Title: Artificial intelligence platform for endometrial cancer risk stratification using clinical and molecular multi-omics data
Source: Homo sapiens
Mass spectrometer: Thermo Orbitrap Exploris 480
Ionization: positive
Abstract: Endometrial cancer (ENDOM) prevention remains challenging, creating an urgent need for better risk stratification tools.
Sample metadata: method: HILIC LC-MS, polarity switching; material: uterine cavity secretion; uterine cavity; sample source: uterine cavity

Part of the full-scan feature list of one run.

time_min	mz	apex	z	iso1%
3.47	739.515	3.3e6	1	55
3.47	741.531	2.6e6	1	62
3.47	123.055	2.5e6	-	-
3.47	689.559	2.0e6	1	38
3.47	524.828	8.8e5	2	66
3.47	536.408	6.9e5	-	-
3.47	298.097	6.6e5	-	-
3.47	543.805	6.3e5	-	-
3.47	312.131	6.2e5	-	-
3.47	671.501	6.1e5	-	-
3.47	78.063	5.3e5	-	-
3.47	711.542	5.3e5	-	-
3.47	252.171	4.4e5	-	-
3.47	549.854	3.9e5	-	-
3.48	922.631	1.0e6	1	50
3.48	695.510	9.1e5	-	-
3.48	664.466	6.4e5	-	-
3.48	652.413	4.8e5	-	-
3.48	128.082	4.1e5	-	-
3.48	78.287	3.8e5	-	-
3.49	697.525	1.8e6	1	42
3.49	713.499	9.5e5	-	-
3.51	673.528	3.8e6	1	38
3.51	550.387	3.2e6	-	-
3.51	572.371	2.4e6	-	-
3.51	470.332	1.9e6	2	44
3.51	514.359	8.7e5	-	-
3.51	565.819	8.0e5	-	-
3.51	171.149	6.4e5	-	-
3.51	506.863	5.8e5	-	-
3.51	576.281	5.8e5	-	-
3.51	452.314	5.3e5	-	-
3.51	890.575	4.9e5	-	-
3.51	294.228	4.4e5	-	-
3.52	925.519	2.2e6	-	-
3.52	490.353	1.7e6	-	-
3.52	366.264	1.6e6	-	-
3.52	590.322	1.6e6	-	-
3.52	647.511	1.2e6	1	47
3.52	206.118	1.0e6	-	-
3.52	546.840	8.7e5	-	-
3.52	904.591	8.3e5	-	-
3.52	104.992	8.1e5	-	-
3.52	649.518	7.8e5	-	-
3.52	250.202	7.4e5	-	-
3.52	856.510	7.2e5	1	80
3.52	178.086	5.7e5	-	-
3.52	284.973	5.5e5	-	-
3.52	534.269	4.9e5	-	-
3.52	528.342	4.5e5	-	-
3.52	268.999	4.4e5	-	-
3.53	566.321	4.6e6	-	-
3.53	909.546	4.5e6	1	53
3.53	582.295	2.5e6	-	-
3.53	301.118	2.5e6	1	19
3.53	858.525	2.0e6	1	69
3.53	907.529	1.3e6	-	-
3.53	494.360	1.1e6	-	-
3.53	874.499	1.0e6	1	60
3.53	356.255	8.6e5	-	-
3.53	298.115	6.1e5	-	-
3.53	947.501	6.1e5	-	-
3.53	461.283	4.4e5	-	-
3.53	848.630	4.2e5	-	-
3.54	439.302	2.1e6	-	-
3.54	236.128	9.2e5	-	-
3.54	656.570	7.8e5	-	-
3.54	1047.734	7.8e5	-	-
3.54	966.658	5.4e5	-	-
3.54	661.528	3.9e5	-	-
3.55	834.526	3.2e6	1	48
3.55	623.503	2.3e6	1	46
3.55	887.563	1.9e6	1	51
3.55	655.565	1.1e6	-	-
3.55	1092.673	9.7e5	1	69
3.55	926.524	9.2e5	1	64
3.55	832.510	6.9e5	1	74
3.55	905.596	5.7e5	-	-
3.55	557.832	5.1e5	-	-
3.55	808.512	5.0e5	-	-
3.56	492.345	2.5e6	2	37
3.56	485.264	1.6e6	-	-
3.56	810.527	1.3e6	1	55
3.56	1136.699	1.0e6	1	70
3.56	850.500	8.9e5	1	45
3.56	897.488	6.0e5	-	-
3.57	502.327	2.7e6	1	31
3.57	340.248	2.5e6	1	23
3.57	488.311	1.7e6	-	-
3.57	840.573	1.2e6	1	38
3.57	330.264	7.7e5	-	-
3.57	1018.690	7.7e5	-	-
3.57	355.127	7.7e5	-	-
3.57	299.139	7.3e5	-	-
3.57	587.832	7.2e5	-	-
3.57	294.316	5.4e5	-	-
3.57	100.051	5.1e5	-	-
3.57	490.330	5.0e5	-	-
3.57	220.108	4.6e5	-	-
3.57	148.039	4.1e5	-	-
3.58	881.514	1.2e6	1	79
3.58	492.367	9.7e5	-	-
3.58	148.043	7.9e5	-	-
3.58	618.486	6.2e5	-	-
3.58	222.116	6.1e5	-	-
3.58	214.064	5.9e5	-	-
3.58	439.323	4.0e5	-	-
3.59	592.470	3.1e6	1	46
3.59	483.248	1.2e6	-	-
3.59	486.295	1.0e6	-	-
3.59	568.853	1.0e6	-	-
3.59	574.384	9.4e5	-	-
3.59	257.100	7.2e5	-	-
3.59	578.419	6.6e5	-	-
3.59	258.110	6.1e5	-	-
3.59	362.277	5.4e5	-	-
3.59	70.065	5.1e5	-	-
3.61	478.329	5.0e6	1	35
3.61	572.370	4.8e6	1	31
3.61	991.672	3.6e6	1	63
3.61	601.519	2.7e6	1	54
3.61	590.322	2.3e6	1	29
3.61	590.455	2.2e6	1	39
3.61	606.296	1.6e6	1	29
3.61	514.358	1.6e6	2	75
3.61	530.324	1.5e6	-	-
3.61	552.402	1.2e6	-	-
3.61	452.313	1.0e6	-	-
3.61	86.097	9.7e5	-	-
3.61	538.386	8.6e5	-	-
3.61	470.384	8.5e5	-	-
3.61	1013.656	7.7e5	-	-
3.61	239.149	7.6e5	-	-
3.61	631.560	7.5e5	-	-
3.61	1016.675	7.1e5	-	-
3.61	883.528	6.8e5	-	-
3.61	717.555	6.7e5	-	-
3.61	144.102	5.9e5	-	-
3.61	310.311	5.4e5	-	-
3.61	1063.672	4.4e5	-	-
3.62	490.352	3.4e6	1	32
3.62	603.535	3.2e6	1	44
3.62	104.107	2.8e6	-	-
3.62	328.248	2.8e6	1	17
3.62	510.392	2.6e6	-	-
3.62	564.439	2.2e6	1	31
3.62	475.222	2.1e6	1	20
3.62	286.090	2.1e6	-	-
3.62	605.550	1.8e6	1	61
3.62	202.144	1.7e6	-	-
3.62	790.559	1.6e6	1	49
3.62	527.296	1.6e6	-	-
3.62	788.543	1.3e6	1	40
3.62	209.137	1.1e6	-	-
3.62	507.248	1.1e6	-	-
3.62	590.866	1.1e6	2	54
3.62	1039.671	1.0e6	-	-
3.62	385.274	1.0e6	-	-
3.62	576.507	8.9e5	-	-
3.62	127.098	8.7e5	-	-
3.62	472.400	7.0e5	-	-
3.62	600.885	6.9e5	-	-
3.62	283.108	6.5e5	-	-
3.62	828.515	5.3e5	-	-
3.63	460.280	2.4e6	-	-
3.63	361.274	1.6e6	-	-
3.63	1020.706	1.5e6	-	-
3.63	266.285	8.1e5	-	-
3.63	340.293	6.7e5	-	-
3.63	622.897	6.6e5	-	-
3.63	502.269	6.5e5	-	-
3.63	468.368	5.5e5	-	-
3.63	257.175	5.0e5	-	-
3.63	586.328	3.9e5	-	-
3.64	487.280	3.8e6	1	29
3.64	466.352	2.2e6	1	31
3.64	367.140	1.9e6	-	-
3.64	609.845	1.3e6	-	-
3.64	584.312	1.2e6	-	-
3.64	1067.701	1.1e6	-	-
3.64	231.170	9.0e5	-	-
3.64	577.518	8.7e5	1	47
3.64	338.232	7.1e5	-	-
3.64	1180.724	6.8e5	-	-
3.64	85.029	6.3e5	-	-
3.64	349.129	4.4e5	-	-
3.64	865.629	4.3e5	-	-
3.65	341.305	2.9e6	1	24
3.65	575.503	1.7e6	-	-
3.65	1047.735	1.4e6	-	-
3.65	464.336	1.3e6	-	-
3.65	1045.718	1.3e6	1	74
3.65	503.254	1.1e6	-	-
3.65	536.408	1.0e6	-	-
3.65	1065.687	8.6e5	-	-
3.65	476.254	7.4e5	-	-
3.65	538.424	6.6e5	-	-
3.65	632.860	5.6e5	-	-
3.65	329.189	5.6e5	-	-
3.65	484.331	5.0e5	-	-
